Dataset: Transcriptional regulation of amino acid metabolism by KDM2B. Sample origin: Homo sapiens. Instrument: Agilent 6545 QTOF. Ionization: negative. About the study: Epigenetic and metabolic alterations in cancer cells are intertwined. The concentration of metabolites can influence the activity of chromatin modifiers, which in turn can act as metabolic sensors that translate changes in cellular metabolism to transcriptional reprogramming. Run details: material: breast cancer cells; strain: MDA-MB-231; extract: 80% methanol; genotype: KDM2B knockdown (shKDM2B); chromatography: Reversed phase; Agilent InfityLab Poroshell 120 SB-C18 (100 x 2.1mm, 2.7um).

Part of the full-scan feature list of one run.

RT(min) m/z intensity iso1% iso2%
12.70 369.0352 1.5e5 - -
12.70 427.0206 9.3e4 19 -
12.70 549.0011 4.8e4 - -
12.70 187.0425 4.0e4 - -
12.72 201.1491 6.0e4 - -
12.72 438.0265 4.3e4 - -
12.73 299.1870 4.7e4 - -
12.73 403.2340 3.9e4 - -
12.73 267.1238 3.8e4 - -
12.74 272.1869 8.4e4 - -
12.74 493.0490 7.3e4 - -
12.74 517.0312 6.2e4 - -
12.74 303.1816 4.8e4 - -
12.75 489.0383 5.6e4 - -
12.76 209.1538 7.3e4 - -
12.76 244.0015 4.8e4 - -
12.77 331.0010 8.5e4 - -
12.77 509.0241 6.4e4 - -
12.77 863.4322 5.4e4 43 -
12.77 298.9939 1.3e5 - -
12.79 399.0258 1.2e5 - -
12.79 327.0067 7.6e4 - -
12.79 228.9896 3.7e4 - -
12.80 297.1469 5.9e4 - -
12.82 356.9986 1.6e5 - -
12.82 325.0091 1.3e5 - -
12.82 193.0300 6.7e4 - -
12.82 285.1707 4.8e4 - -
12.82 506.1789 4.8e4 - -
12.82 402.0453 4.3e4 - -
12.82 597.0390 3.7e4 - -
12.82 452.0419 3.6e4 - -
12.83 477.0181 8.2e4 - -
12.83 199.0163 6.3e4 - -
12.83 553.0134 4.3e4 - -
12.83 188.9322 4.1e4 - -
12.83 301.1662 3.9e4 - -
12.85 392.0050 4.0e4 - -
12.86 499.0036 9.1e4 - -
12.87 326.9888 8.2e4 - -
12.87 206.0168 7.8e4 - -
12.87 517.0311 5.7e4 - -
12.87 399.2032 5.3e4 - -
12.87 498.1721 3.8e4 - -
12.88 423.0085 3.6e5 - -
12.88 469.0290 2.7e5 - -
12.88 485.3599 1.9e5 28 -
12.88 433.0122 1.8e5 - -
12.88 445.0122 1.1e5 - -
12.88 388.1066 9.3e4 - -
12.88 318.0679 8.8e4 - -
12.88 559.0405 8.6e4 - -
12.88 372.1339 6.9e4 - -
12.88 288.1819 6.9e4 - -
12.88 541.0504 6.9e4 - -
12.88 229.0087 5.1e4 - -
12.88 269.0020 4.6e4 - -
12.89 349.0114 8.8e4 - -
12.89 300.1353 8.4e4 - -
12.89 533.0068 8.2e4 - -
12.89 509.0439 7.5e4 - -
12.89 348.2012 7.3e4 - -
12.89 292.0492 7.3e4 - -
12.89 257.1760 6.4e4 - -
12.89 197.8075 6.0e4 - -
12.89 549.0370 5.5e4 - -
12.89 340.1532 5.4e4 - -
12.89 195.8102 5.3e4 - -
12.89 225.1490 4.5e4 - -
12.89 342.1015 4.5e4 - -
12.89 583.0233 4.5e4 - -
12.89 553.0518 3.7e4 - -
12.89 264.1587 3.7e4 - -
12.89 507.3424 3.6e4 - -
12.90 385.0115 1.5e5 - -
12.90 555.0296 5.3e4 - -
12.90 97.7191 5.0e4 - -
12.93 293.0457 5.0e4 - -
12.94 251.0538 8.1e4 - -
12.94 197.0026 4.2e4 - -
12.95 347.1973 1.2e5 - -
12.95 302.9871 8.3e4 - -
12.95 327.0067 8.1e4 - -
12.95 619.0435 4.6e4 - -
12.96 871.4959 3.0e5 41 35
12.96 164.8350 7.8e4 - -
12.96 187.0425 4.7e4 - -
12.96 283.1915 4.1e4 - -
12.96 120.0443 3.9e4 - -
12.97 193.0993 1.8e5 - -
12.98 443.0151 1.1e5 13 -
12.98 425.0249 8.5e4 - -
12.99 403.0018 1.5e5 15 -
12.99 230.0538 9.9e4 - -
12.99 315.0077 8.1e4 - -
13.01 96.9587 3.6e5 - -
13.01 408.9918 2.1e5 - -
13.01 265.0326 1.1e5 - -
13.01 525.0203 7.5e4 - -
13.01 309.1712 6.5e4 - -
